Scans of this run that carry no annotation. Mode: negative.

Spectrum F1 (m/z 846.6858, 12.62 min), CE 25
Dominant: 786.650 | Major: 335.297, 336.301 | Minor: 89.024, 101.024, 119.035, 168.043, 281.250, 303.234, 337.304, 638.617, 778.579, 785.639, 800.665 | Trace: 467.336

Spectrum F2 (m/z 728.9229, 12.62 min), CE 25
Dominant: 281.250 | Minor: 282.253, 309.281, 464.317

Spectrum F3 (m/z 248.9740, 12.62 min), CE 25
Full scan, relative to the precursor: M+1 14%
Dominant: 248.974 | Trace: 112.985, 126.905

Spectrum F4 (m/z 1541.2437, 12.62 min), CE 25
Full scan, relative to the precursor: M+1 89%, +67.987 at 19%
Dominant: 281.250 | Major: 728.563 | Minor: 309.281, 464.317

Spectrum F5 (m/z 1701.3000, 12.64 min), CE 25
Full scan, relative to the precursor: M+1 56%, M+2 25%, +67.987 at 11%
Dominant: 281.250 | Major: 282.253, 728.563, 729.566 | Minor: 309.281, 464.316

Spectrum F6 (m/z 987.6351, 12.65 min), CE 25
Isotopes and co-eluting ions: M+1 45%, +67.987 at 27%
Dominant: 174.956 | Minor: 146.961 | Trace: 118.965

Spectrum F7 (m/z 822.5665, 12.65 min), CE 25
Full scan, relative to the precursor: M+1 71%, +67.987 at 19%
Dominant: 309.281, 359.297 | Major: 281.250, 283.266, 305.250, 754.578 | Minor: 111.882, 121.140, 236.254, 301.903, 325.287, 333.281, 335.296, 337.314, 533.848

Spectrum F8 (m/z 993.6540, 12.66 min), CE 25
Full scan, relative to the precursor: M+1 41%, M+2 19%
Dominant: 112.985 | Minor: 180.973, 797.658 | Trace: 719.348

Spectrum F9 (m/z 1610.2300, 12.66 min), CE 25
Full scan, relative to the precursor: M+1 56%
Dominant: 281.250 | Major: 282.254, 728.563, 729.563, 797.670 | Minor: 78.958, 309.283, 333.282, 464.319, 796.557 | Trace: 163.481, 168.042, 177.302, 259.730, 323.144, 671.334

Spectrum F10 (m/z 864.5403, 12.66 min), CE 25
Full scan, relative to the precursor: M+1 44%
Dominant: 281.250 | Major: 301.948, 728.563 | Minor: 309.280, 391.786, 804.624

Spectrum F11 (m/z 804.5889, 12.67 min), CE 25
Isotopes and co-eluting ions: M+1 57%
Dominant: 281.250, 329.250 | Major: 255.234, 744.558, 804.595 | Minor: 285.260, 303.234, 357.282, 474.340, 492.348 | Trace: 269.250, 301.902

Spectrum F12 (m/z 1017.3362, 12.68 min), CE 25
Dominant: 89.024, 971.727 | Major: 101.024, 113.024, 179.056 | Minor: 119.034, 143.035, 161.045, 646.618, 647.621, 791.668, 808.672, 809.676, 970.724 | Trace: 83.013, 85.028, 87.008, 131.034, 365.344

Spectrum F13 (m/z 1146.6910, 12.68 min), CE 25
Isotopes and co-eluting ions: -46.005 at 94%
Dominant: 174.956, 183.028, 476.876, 1008.049

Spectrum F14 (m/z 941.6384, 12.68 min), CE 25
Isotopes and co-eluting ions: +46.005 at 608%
Dominant: 797.658 | Major: 128.959 | Minor: 168.042, 198.147

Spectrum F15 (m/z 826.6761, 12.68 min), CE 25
Dominant: 281.250, 309.281 | Major: 337.313 | Minor: 168.043, 253.219 | Trace: 89.023, 255.234, 309.322

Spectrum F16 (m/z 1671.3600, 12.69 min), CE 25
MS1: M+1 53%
Dominant: 797.657, 798.661 | Minor: 78.958, 168.043

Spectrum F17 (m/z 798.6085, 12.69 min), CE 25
Dominant: 168.043 | Major: 78.958 | Minor: 169.047 | Trace: 122.985

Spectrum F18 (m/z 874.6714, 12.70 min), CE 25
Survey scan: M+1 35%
Dominant: 797.656 | Major: 168.043, 599.263, 688.022, 757.630

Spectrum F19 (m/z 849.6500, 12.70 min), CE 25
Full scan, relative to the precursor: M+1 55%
Dominant: 797.659 | Major: 799.668 | Minor: 78.958, 168.043, 322.828, 627.145, 798.648 | Trace: 88.003, 208.048, 253.067, 477.917

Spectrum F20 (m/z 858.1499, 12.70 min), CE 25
Dominant: 797.657, 798.661 | Major: 168.043 | Minor: 78.958

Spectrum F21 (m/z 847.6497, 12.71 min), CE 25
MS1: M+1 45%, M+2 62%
Dominant: 797.658 | Minor: 78.958, 168.043, 787.652

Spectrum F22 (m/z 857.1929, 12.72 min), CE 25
Dominant: 797.657 | Minor: 168.043 | Trace: 78.958

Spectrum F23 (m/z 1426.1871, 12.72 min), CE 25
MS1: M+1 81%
Dominant: 797.653 | Major: 301.947 | Minor: 214.027, 411.504

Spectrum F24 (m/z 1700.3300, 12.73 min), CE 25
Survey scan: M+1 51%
Dominant: 797.658, 798.660 | Major: 281.249 | Minor: 78.958, 168.043, 309.281, 335.298, 728.568, 754.579, 826.638, 827.646

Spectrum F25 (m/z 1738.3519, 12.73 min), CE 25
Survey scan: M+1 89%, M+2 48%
Dominant: 112.985 | Major: 797.657 | Minor: 78.958, 798.663 | Trace: 301.899

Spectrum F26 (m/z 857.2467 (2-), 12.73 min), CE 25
Dominant: 797.658 | Minor: 168.043

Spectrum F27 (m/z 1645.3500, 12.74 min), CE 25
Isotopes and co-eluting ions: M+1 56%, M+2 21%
Dominant: 771.642, 772.645, 797.657, 798.662 | Major: 168.043 | Minor: 78.958

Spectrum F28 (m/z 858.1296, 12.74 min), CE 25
Dominant: 797.657, 798.661 | Major: 168.043 | Minor: 78.958

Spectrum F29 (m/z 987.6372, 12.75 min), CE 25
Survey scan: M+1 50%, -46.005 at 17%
Dominant: 174.956 | Major: 146.961

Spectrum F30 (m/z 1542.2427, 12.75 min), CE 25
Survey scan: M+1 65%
Dominant: 281.250 | Major: 282.253, 335.297, 728.564, 729.567 | Minor: 309.280, 336.302, 436.287, 754.582, 755.583 | Trace: 310.283, 464.316

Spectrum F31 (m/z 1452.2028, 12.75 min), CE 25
Dominant: 797.658 | Minor: 232.184, 322.966, 647.571, 927.480, 1099.125, 1198.149, 1315.326

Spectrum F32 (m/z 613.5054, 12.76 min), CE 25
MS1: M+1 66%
Dominant: 75.699, 92.095, 139.244, 153.334, 194.752, 299.283, 495.586

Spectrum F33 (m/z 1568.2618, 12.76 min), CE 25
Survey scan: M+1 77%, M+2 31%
Dominant: 335.297 | Major: 336.301, 754.579, 755.582 | Minor: 307.264, 436.285

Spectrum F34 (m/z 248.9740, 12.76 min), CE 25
Dominant: 248.974 | Trace: 108.019

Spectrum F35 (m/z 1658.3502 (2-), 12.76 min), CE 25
Dominant: 797.657, 798.662 | Minor: 78.958, 166.709, 168.043, 186.051, 216.122, 216.669, 226.916, 233.132, 249.508, 418.995, 771.644, 772.650, 785.641, 844.607, 3211.792

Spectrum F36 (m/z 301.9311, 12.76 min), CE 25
Dominant: 83.812, 89.429, 100.053, 109.633, 127.629, 165.387, 176.233

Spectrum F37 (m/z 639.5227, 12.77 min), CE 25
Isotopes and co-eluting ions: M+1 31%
Dominant: 185.793, 223.901, 337.038, 390.190

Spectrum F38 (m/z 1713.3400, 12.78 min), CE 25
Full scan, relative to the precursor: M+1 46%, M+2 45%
Dominant: 112.985 | Minor: 771.635, 772.640, 797.664, 798.667 | Trace: 168.043, 301.901

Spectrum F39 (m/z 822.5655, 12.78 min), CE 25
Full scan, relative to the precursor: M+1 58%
Dominant: 335.297 | Major: 754.578, 772.645 | Minor: 305.251, 307.264, 418.274, 436.285 | Trace: 168.043

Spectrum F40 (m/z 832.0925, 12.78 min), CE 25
Dominant: 771.642, 772.645 | Major: 168.043 | Minor: 78.958

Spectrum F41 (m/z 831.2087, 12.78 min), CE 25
Dominant: 771.642 | Minor: 78.958, 168.043

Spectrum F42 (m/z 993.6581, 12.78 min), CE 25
Dominant: 112.985 | Major: 947.716 | Minor: 89.024, 101.024, 113.024, 119.034, 179.055, 180.973, 797.662

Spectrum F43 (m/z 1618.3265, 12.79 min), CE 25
Dominant: 771.641 | Minor: 168.043 | Trace: 78.958, 772.648

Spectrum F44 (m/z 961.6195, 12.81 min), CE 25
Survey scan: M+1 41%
Dominant: 174.956 | Minor: 146.961

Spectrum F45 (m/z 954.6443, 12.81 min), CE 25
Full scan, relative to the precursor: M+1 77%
Dominant: 112.985 | Minor: 301.903, 408.060, 578.635 | Trace: 239.045

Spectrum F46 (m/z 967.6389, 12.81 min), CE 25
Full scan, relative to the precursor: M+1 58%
Dominant: 112.985 | Minor: 180.973, 771.641 | Trace: 100.909, 317.257, 604.019

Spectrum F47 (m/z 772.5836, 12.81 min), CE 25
Dominant: 168.043 | Major: 78.958 | Minor: 122.985, 169.047

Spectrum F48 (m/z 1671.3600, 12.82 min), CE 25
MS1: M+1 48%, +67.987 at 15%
Dominant: 797.658, 798.662 | Minor: 78.958, 168.043 | Trace: 823.675

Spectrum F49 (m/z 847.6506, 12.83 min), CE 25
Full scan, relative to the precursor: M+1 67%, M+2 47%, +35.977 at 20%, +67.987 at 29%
Dominant: 797.658 | Minor: 78.958, 168.043, 283.242, 327.234, 328.239, 339.328, 340.331, 787.645 | Trace: 323.958

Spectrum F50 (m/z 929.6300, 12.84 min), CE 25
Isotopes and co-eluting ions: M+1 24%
Dominant: 112.985 | Minor: 105.024, 198.204, 565.437 | Trace: 198.769

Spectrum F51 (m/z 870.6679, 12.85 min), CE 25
Dominant: 152.995, 365.344, 501.337, 783.594, 810.648 | Major: 78.958, 281.250, 283.265, 305.251, 333.282, 335.299, 361.312, 419.259, 519.349, 824.668 | Minor: 89.024, 119.034, 301.898, 307.264, 363.329, 417.237, 644.599

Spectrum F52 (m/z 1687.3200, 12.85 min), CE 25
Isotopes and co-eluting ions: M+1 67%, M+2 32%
Dominant: 112.985 | Minor: 771.646, 772.646 | Trace: 779.955

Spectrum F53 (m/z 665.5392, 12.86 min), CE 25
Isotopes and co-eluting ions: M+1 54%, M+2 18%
Dominant: 77.409, 82.284, 92.330, 97.351, 182.922, 185.269, 276.781, 297.250

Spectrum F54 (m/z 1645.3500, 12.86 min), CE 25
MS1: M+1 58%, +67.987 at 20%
Dominant: 771.641, 772.645, 797.658, 798.661 | Major: 168.043 | Minor: 78.958

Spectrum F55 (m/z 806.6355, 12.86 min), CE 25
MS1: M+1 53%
Dominant: 255.234, 746.609 | Major: 269.250, 329.251 | Minor: 241.218, 256.239, 281.249, 282.254, 283.261, 301.949, 357.283, 494.364, 508.383 | Trace: 102.913, 582.478, 694.832, 696.323

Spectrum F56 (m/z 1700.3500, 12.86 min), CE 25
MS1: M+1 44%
Dominant: 771.641, 797.656, 798.662 | Major: 168.042, 281.250, 772.645 | Minor: 78.705, 78.959, 82.998, 112.985, 150.894, 359.633, 398.301, 444.730, 554.650, 686.758, 826.625, 1541.127

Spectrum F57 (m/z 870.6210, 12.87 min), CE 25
Dominant: 152.996, 305.249, 365.344, 783.592, 810.645 | Major: 78.958, 281.250, 335.297, 361.312, 419.259, 501.339, 824.667 | Minor: 119.035, 279.233, 283.266, 307.263, 333.282, 417.240, 519.346, 604.412, 644.597, 870.618

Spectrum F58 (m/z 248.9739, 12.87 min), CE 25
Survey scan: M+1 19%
Dominant: 248.974 | Minor: 112.985 | Trace: 170.085

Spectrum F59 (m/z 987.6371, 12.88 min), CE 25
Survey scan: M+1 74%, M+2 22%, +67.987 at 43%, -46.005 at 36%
Dominant: 174.956 | Major: 146.961

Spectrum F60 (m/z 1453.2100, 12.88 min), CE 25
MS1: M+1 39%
Dominant: 85.536, 264.352, 341.727, 482.359, 771.633

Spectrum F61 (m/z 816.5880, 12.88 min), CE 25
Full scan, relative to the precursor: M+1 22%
Dominant: 281.250 | Major: 283.244, 327.234, 756.593 | Minor: 152.995, 281.282, 301.947, 309.281, 488.354, 506.362, 597.773, 729.554, 816.594 | Trace: 381.040, 748.811

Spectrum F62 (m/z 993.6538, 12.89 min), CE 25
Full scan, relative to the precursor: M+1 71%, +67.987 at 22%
Dominant: 112.985 | Minor: 180.973, 797.661

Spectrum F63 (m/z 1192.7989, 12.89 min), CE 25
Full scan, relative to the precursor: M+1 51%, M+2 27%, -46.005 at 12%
Dominant: 89.023, 101.024, 161.045, 179.056, 1146.785 | Major: 113.024, 119.035, 143.035, 221.068, 822.689 | Minor: 182.048, 242.942, 263.078, 288.159, 312.852, 812.168

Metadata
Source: Homo sapiens
Instrument: ABI Sciex 6600 TripleTOF
Study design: Untargeted metabolomics of wild-type and circLARP2-deficient (CRISPR knockout) PLC hepatocellular carcinoma cells. The study asks how loss of this circular RNA changes cellular metabolism and lipid content.
Genotype: circLARP2 knockout
Material: Cultured cells
Strain: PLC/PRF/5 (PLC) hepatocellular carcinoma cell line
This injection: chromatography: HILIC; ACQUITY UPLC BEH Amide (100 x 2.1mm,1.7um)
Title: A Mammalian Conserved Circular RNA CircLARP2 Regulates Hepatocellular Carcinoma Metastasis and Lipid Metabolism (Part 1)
